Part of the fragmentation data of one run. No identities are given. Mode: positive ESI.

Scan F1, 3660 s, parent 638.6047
638.6019 257
311.2945 999
283.2632 984

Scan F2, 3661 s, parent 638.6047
620.7408 83
356.4398 46
311.3585 999
283.2921 821

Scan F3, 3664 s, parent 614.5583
596.5717 128
595.6206 155
567.5897 70
469.5191 194
468.5145 68
359.0654 129
358.0679 154
357.0677 254
356.0710 78
280.2635 155
268.2633 148
266.2855 91
266.2485 117
265.2719 299
264.2687 999
262.2531 968
250.2529 852
248.2372 369
238.2528 98
236.2365 78
146.1544 78
133.0859 146

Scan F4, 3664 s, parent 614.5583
597.6091 492
596.7033 999
595.7654 392
584.7051 89
579.7234 361
468.6616 57
415.3775 60
359.1882 116
358.1557 84
357.1333 140
356.2303 64
355.1501 52
341.3958 120
340.3468 165
339.3542 65
315.3685 92
314.3037 136
265.3254 99
264.3009 260
262.2479 129
250.3126 80
248.3067 54

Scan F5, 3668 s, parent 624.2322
355.0696 68
299.0618 394
295.1030 135
285.0096 41
281.0511 220
239.0947 553
227.0221 50
225.0428 999
221.0842 890
209.0112 41
207.0320 56
167.0554 188
149.0449 542

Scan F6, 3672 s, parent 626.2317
371.1206 120
357.0670 92
301.0587 242
300.0627 153
299.0619 272
297.1012 246
296.1045 117
295.1031 266
283.0482 142
281.0510 143
241.0911 291
240.0953 189
239.0947 664
227.0391 329
226.0433 233
225.0428 894
223.0810 415
222.0843 267
221.0842 999
167.0555 188
151.0418 120
149.0449 628

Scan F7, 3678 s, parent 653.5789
636.6442 138
635.7899 999
634.8168 83
617.8984 52
597.5787 583
595.6232 102
541.5431 73
311.3289 43

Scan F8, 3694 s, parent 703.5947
686.6874 223
685.7444 951
684.8643 173
667.7474 91
647.6827 191
645.7659 84
643.7004 108
629.6974 63
573.6334 49
391.3480 68
390.3777 40
365.3745 535
364.3143 552
340.3645 218
339.4074 81
184.8737 52
184.0520 999

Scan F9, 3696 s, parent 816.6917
186.0775 106
185.0768 202
184.0732 999

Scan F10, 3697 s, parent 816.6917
798.8235 354
631.6681 60
186.0124 133
185.0049 253
184.0142 999

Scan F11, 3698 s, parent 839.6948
821.8096 392
792.7330 69
780.7375 149
779.8601 54
699.8024 51
698.8567 64
654.6826 155
184.0203 999

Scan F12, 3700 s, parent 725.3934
708.3474 679
351.3696 999
340.0688 233
333.4088 263

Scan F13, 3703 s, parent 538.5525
520.5429 535
417.0343 732
366.4093 220
361.0259 216
346.9737 284
301.0588 999
300.3071 126
300.0619 431
299.3046 169
299.0617 815
283.2824 244
283.0482 509
282.2792 364
282.0517 199
281.0508 448
270.3153 250
267.2680 738
242.2847 151
239.2368 878
167.0554 245
151.0412 216
149.0448 706

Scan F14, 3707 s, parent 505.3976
497.0920 481
488.5834 620
470.5345 416
463.6738 612
449.4780 429
447.4741 437
435.8413 264
417.2680 676
407.6733 404
379.4681 409
325.3416 266
309.3653 259
295.2609 506
283.0927 720
281.2257 325
235.2828 470
193.2430 999
165.1626 447
155.1200 263
151.1666 854
137.1476 500
123.1626 416

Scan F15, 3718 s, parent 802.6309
784.9026 142
759.7061 237
678.7708 91
661.7537 546
660.7714 63
659.6840 41
184.8885 66
184.0395 999

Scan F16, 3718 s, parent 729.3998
712.4913 643
711.6683 999
710.7802 381
685.6560 43
671.8988 42
670.9406 69
669.7484 171
630.7754 55
551.6453 40
392.3362 62
391.4357 135
390.3471 208
355.3641 90
354.4229 100
353.4240 507
352.3909 465
351.4291 297
344.1313 58
342.0202 220
340.3319 84
337.3799 48
334.4034 136

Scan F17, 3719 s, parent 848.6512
830.9286 78
805.7266 59
789.7367 155
788.8212 59
707.7241 693
663.8152 171
552.4336 63
184.0169 999

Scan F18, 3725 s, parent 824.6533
765.7365 231
683.7365 999
184.0039 258

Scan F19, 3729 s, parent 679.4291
605.3683 81
549.3124 97
511.2423 999
455.1800 137
430.3726 46
405.3329 44
345.8724 46
250.8214 50
248.2000 46
247.7811 44
237.7395 41
220.7946 45
203.2313 41
184.0738 76
182.2035 44
148.0309 43
135.1367 42
133.0849 50
125.1356 50
107.8453 46

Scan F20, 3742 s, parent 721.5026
704.8285 73
703.7736 240
702.8484 225
686.9080 52
685.7909 68
665.6582 62
661.7435 92
660.6895 53
580.6772 161
579.6080 82
185.0454 110
184.0443 999

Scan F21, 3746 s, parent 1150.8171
1133.9835 167
1133.0706 999
1107.1196 391
1092.1794 147
1091.2325 182
1090.2867 112
1071.1453 108
1062.0726 200
1050.1289 123
949.0521 116
885.9631 108
869.6290 113
867.1049 126
837.0492 158
826.8088 114
825.0859 126
796.6057 112
784.0591 151
682.5622 107
627.7833 122
548.6343 224
547.4955 156

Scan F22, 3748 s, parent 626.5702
609.6016 562
608.7101 999
607.8377 590
591.7081 212
590.7466 90
570.6386 57
568.6396 117
552.5663 50
494.6639 48
445.2520 58
371.1564 106
370.3764 64
369.3100 91
341.3460 100
340.3224 47
339.3730 98
327.2413 65
325.3720 48
297.1552 110
296.2186 76
295.1147 45
221.1026 58

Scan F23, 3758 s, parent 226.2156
209.1779 212
208.1524 307
180.2084 72
167.1557 999
166.0915 647
150.1843 211
141.9988 56
141.1353 243
123.1605 112

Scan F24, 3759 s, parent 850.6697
791.7859 999
790.8156 212
763.6637 64
709.7610 726
667.7499 72
184.0384 408

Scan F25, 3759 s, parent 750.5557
626.5846 102
186.0778 93
185.0770 240
184.0734 999

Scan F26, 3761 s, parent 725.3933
708.2916 794
706.9048 89
681.6379 51
666.7412 95
627.7483 48
365.4109 46
364.3707 64
351.4028 999
340.0326 212

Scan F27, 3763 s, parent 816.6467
799.9038 103
758.7675 45
632.7898 48
185.0916 171
184.0793 999

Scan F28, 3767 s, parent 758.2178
503.1076 99
475.0034 42
429.0891 222
415.0367 382
367.3208 60
359.0287 404
355.0701 321
344.9765 65
341.0179 205
299.0619 642
285.0099 53
281.0513 370
239.0949 142
225.0429 160
221.0843 216
184.0733 999
167.0555 93
149.0449 297

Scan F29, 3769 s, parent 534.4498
517.5052 296
516.6194 999
515.6707 185
506.7130 75
499.5581 88
498.4652 83
492.6648 57
478.6985 46
408.4615 43

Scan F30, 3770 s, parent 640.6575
623.7151 46
622.7888 999
604.7607 52
580.7297 49
566.6831 86
552.6964 99
538.6793 119
524.6387 92
510.6142 96
482.6568 53
454.5534 94
440.5334 85
296.3306 130

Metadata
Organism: Homo sapiens
MS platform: LTQ Orbitrap Velos
Preparation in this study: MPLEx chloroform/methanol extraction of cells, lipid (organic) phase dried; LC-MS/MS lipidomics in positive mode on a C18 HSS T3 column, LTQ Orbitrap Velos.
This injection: treatment: mock infection (control); material: primary lung fibroblasts; time: 48 h; method: lipidomics LC-MS/MS, HSST3 column, positive mode
Dataset: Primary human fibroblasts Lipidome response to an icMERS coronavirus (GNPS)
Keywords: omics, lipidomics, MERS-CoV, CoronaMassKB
